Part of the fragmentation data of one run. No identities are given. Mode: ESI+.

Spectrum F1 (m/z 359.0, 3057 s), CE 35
strong (>30%): 340.4 341.1
medium (5-30%): 212.1 245.0 313.2 314.1 315.1 318.0 323.1 331.2 339.3 342.2
weak (<5%): 265.1 270.1 271.1 295.1 312.2 317.0 324.1 327.0 330.2 358.9

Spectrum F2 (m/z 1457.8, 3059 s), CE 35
strong (>30%): 738.1 1140.0 1215.1 1223.2 1228.7 1309.1 1311.4 1342.9 1343.7 1350.5 1356.7 1392.8 1400.9 1418.0 1419.8 1422.8 1427.1 1430.0 1431.8 1433.2 1438.7 1439.8

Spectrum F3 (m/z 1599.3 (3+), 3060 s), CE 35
strong (>30%): 1537.6 1563.8 1566.1 1567.7 1727.6 1742.8 1751.3 1789.2 1882.1
medium (5-30%): 1301.6 1398.4 1555.8 1562.9 1680.6 1694.3 1759.9 1795.4 1801.0 1805.2 1904.0 1905.0 1915.6

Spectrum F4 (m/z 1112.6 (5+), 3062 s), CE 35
strong (>30%): 953.0 958.9 1045.5 1053.3 1171.3 1196.4 1201.5 1220.6 1224.7 1225.4 1253.1 1253.7 1281.9 1437.6 1438.5
medium (5-30%): 779.6 836.8 932.6 1202.6 1334.9 1343.2 1344.0

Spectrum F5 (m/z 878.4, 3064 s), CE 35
strong (>30%): 765.6 850.6 860.4 861.4
medium (5-30%): 480.3 551.3 579.5 664.5 666.3 692.5 749.5 761.3 763.6 764.9 779.4 832.1 833.4 841.8 842.6 843.6 849.8 859.7

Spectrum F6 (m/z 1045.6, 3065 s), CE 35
strong (>30%): 1001.7 1027.8
medium (5-30%): 758.6 845.4 929.5 930.7 931.6 945.3 970.7 983.7 984.8 997.9 998.8 1003.1 1009.0 1010.2 1015.6 1026.6 1027.2 1028.9 1031.0 1033.3

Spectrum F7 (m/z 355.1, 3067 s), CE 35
strong (>30%): 267.1 336.6
medium (5-30%): 284.9 326.9 337.2 354.9
weak (<5%): 291.2 309.2 314.1 319.0 335.1 338.1 339.0

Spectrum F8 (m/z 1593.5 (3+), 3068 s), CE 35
strong (>30%): 1447.3 1530.4 1549.1 1558.3 1562.9 1566.1 1572.7 1574.7 1576.0 1667.9 1671.6 1680.5 1685.9 1700.8 1746.8 1750.9 1757.4 1768.9 1770.1 1835.4 1876.7 1942.4

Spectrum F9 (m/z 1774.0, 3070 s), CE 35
strong (>30%): 1686.3 1720.8 1721.9 1742.6 1746.1 1747.8
medium (5-30%): 497.6 877.4 1079.6 1202.2 1216.4 1223.3 1268.0 1336.5 1398.2 1571.2 1711.8 1723.9 1731.5 1741.3 1755.0 1756.0

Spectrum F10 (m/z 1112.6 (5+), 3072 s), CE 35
strong (>30%): 1171.5 1196.0 1196.8 1201.5 1224.9 1438.4
medium (5-30%): 836.8 932.5 951.4 952.6 959.0 1045.6 1053.0 1053.7 1094.6 1202.6 1251.2 1252.9 1281.4 1332.0 1335.0 1437.6

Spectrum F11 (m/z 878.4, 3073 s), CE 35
strong (>30%): 765.5 850.5 859.7 860.6 861.5
medium (5-30%): 551.4 650.5 651.4 664.4 692.4 741.7 748.4 761.4 763.6 764.6 779.4 832.7 833.4 834.5 842.1 843.4 849.8

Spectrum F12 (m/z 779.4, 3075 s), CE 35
strong (>30%): 551.4 664.4 666.4 751.4 760.8 761.4 762.4
medium (5-30%): 437.3 480.2 534.4 601.5 647.4 649.3 658.1 665.4 719.5 733.5 734.4 743.2 744.4 758.7 759.6

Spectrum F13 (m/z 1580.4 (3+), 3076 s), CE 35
strong (>30%): 1540.6 1554.2 1646.9 1665.0 1665.8 1696.6 1722.1 1723.2 1725.5 1726.4 1736.5 1742.0 1746.7 1760.4 1762.3 1846.8 1895.7 1899.4 1901.8 1918.8 1925.6 1972.1

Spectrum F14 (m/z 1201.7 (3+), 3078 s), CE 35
strong (>30%): 1183.6 1184.6
medium (5-30%): 758.5 801.6 826.6 837.3 932.5 940.6 951.3 1010.5 1045.1 1123.3 1125.3 1141.7 1154.0 1157.8 1171.1 1171.9 1175.1 1185.5 1188.1 1343.2

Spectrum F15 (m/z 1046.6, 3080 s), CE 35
strong (>30%): 1027.5 1028.5
medium (5-30%): 521.3 706.1 758.3 931.7 959.3 981.7 982.6 985.6 997.6 998.5 1001.5 1002.4 1009.6 1010.5 1015.7 1016.7 1023.9 1025.5 1029.6 1031.2

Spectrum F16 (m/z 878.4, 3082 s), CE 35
strong (>30%): 765.3 850.4 859.8 860.6 861.4
medium (5-30%): 480.3 551.3 579.2 664.5 692.4 741.3 747.3 761.4 763.6 779.4 832.5 833.5 834.5 842.0 843.0 843.7 858.1

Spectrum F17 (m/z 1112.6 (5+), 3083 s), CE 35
strong (>30%): 951.3 958.8 1045.7 1053.1 1171.4 1196.2 1202.0 1220.6 1224.6 1225.3 1253.3 1281.7 1289.1 1343.2 1344.2 1437.9
medium (5-30%): 836.7 953.4 1093.9 1251.6 1258.2 1389.2

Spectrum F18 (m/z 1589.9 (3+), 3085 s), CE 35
strong (>30%): 1524.5 1530.5 1540.2 1565.7 1619.4 1641.6 1651.5 1657.0 1665.8 1667.6 1692.8 1693.9 1723.8 1725.7 1747.2 1751.3 1762.5 1772.5 1775.7 1835.2 1906.2 1929.6

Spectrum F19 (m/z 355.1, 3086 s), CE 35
strong (>30%): 267.1 337.0
medium (5-30%): 284.9 311.0 313.8 335.0 336.3 339.0
weak (<5%): 261.0 291.2 295.0 297.1 308.7 318.9 327.1

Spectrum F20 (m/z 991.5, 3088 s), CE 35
strong (>30%): 878.4 963.8 972.6 973.5 974.5
medium (5-30%): 664.4 765.4 777.5 805.4 860.5 861.8 876.9 892.4 937.3 944.4 946.7 953.0 954.6 955.5 956.4 963.1 971.0

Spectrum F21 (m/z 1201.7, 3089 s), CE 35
strong (>30%): 1141.6 1183.7 1184.7
medium (5-30%): 758.6 826.8 836.9 845.3 932.4 1009.6 1027.6 1070.8 1121.8 1129.2 1149.4 1157.6 1165.3 1166.2 1166.8 1171.9 1174.5 1180.8 1182.4

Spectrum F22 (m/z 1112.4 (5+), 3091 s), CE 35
strong (>30%): 1053.1 1065.2 1171.3 1196.3 1201.6 1224.7 1225.4
medium (5-30%): 932.6 953.1 958.7 959.4 1045.7 1094.3 1172.0 1220.9 1253.1 1281.6 1297.5 1325.7 1332.3 1343.4 1438.0

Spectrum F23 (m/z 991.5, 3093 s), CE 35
strong (>30%): 877.8 878.6 946.5 963.7 972.7 973.6 974.5
medium (5-30%): 664.6 764.5 777.4 805.6 844.9 855.2 860.3 876.8 934.7 944.8 954.7 955.6 956.7 963.0 971.1

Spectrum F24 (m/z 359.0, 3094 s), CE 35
strong (>30%): 341.0
medium (5-30%): 212.1 269.1 270.1 313.0 314.1 315.1 317.9 323.2 327.0 331.1 338.7 340.3 342.1 358.7
weak (<5%): 245.0 265.1 279.0 286.9 288.1 297.0 299.1

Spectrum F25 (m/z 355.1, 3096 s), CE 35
strong (>30%): 267.0 337.0
medium (5-30%): 284.9 311.2 314.0 318.8 336.3 339.1
weak (<5%): 291.3 335.0 338.1

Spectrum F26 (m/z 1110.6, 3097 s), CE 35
strong (>30%): 644.3 883.5 899.7 925.6 953.4 958.9 974.6 995.5 1000.2 1010.7 1035.9 1045.8 1046.7 1049.8 1063.7 1073.5 1075.2 1085.7 1089.9 1092.3 1093.5 1094.4

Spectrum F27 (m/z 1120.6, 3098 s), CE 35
strong (>30%): 1005.7 1007.3 1092.1 1092.8 1098.0 1101.1 1101.9 1102.7 1103.8 1104.9
medium (5-30%): 778.9 821.6 861.1 1007.9 1015.3 1021.6 1027.6 1048.0 1071.2 1083.6 1085.7 1099.1

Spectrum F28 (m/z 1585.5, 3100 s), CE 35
strong (>30%): 965.0 1382.2 1465.4 1509.9 1531.7 1535.9 1539.7 1543.6 1550.1 1558.8 1561.0
medium (5-30%): 831.8 1305.0 1341.5 1344.3 1472.1 1521.0 1536.6 1542.4 1547.3 1564.1 1566.3

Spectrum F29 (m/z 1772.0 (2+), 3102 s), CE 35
strong (>30%): 1456.3 1543.8 1699.7 1705.0 1727.2 1745.7 1838.2 1842.9 1878.2 1896.8 1940.5 1959.9 1966.4 1992.1
medium (5-30%): 664.3 839.8 1298.6 1554.9 1711.7 1800.4 1873.3 1888.4

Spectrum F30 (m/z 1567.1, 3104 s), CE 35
strong (>30%): 1418.3 1454.1 1466.8 1506.4 1522.2 1523.1 1530.6 1534.9 1538.7 1548.8 1549.8
medium (5-30%): 659.0 1123.4 1184.9 1204.2 1215.6 1322.6 1340.3 1400.2 1411.1 1446.2 1539.9

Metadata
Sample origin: Homo sapiens
Acquired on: Thermo LTQ XL
Fraction: gel slice 7
Material: sweat
Method: gel loaded with 175ug_Peptide
Treatment: exercise on treadmill
Sample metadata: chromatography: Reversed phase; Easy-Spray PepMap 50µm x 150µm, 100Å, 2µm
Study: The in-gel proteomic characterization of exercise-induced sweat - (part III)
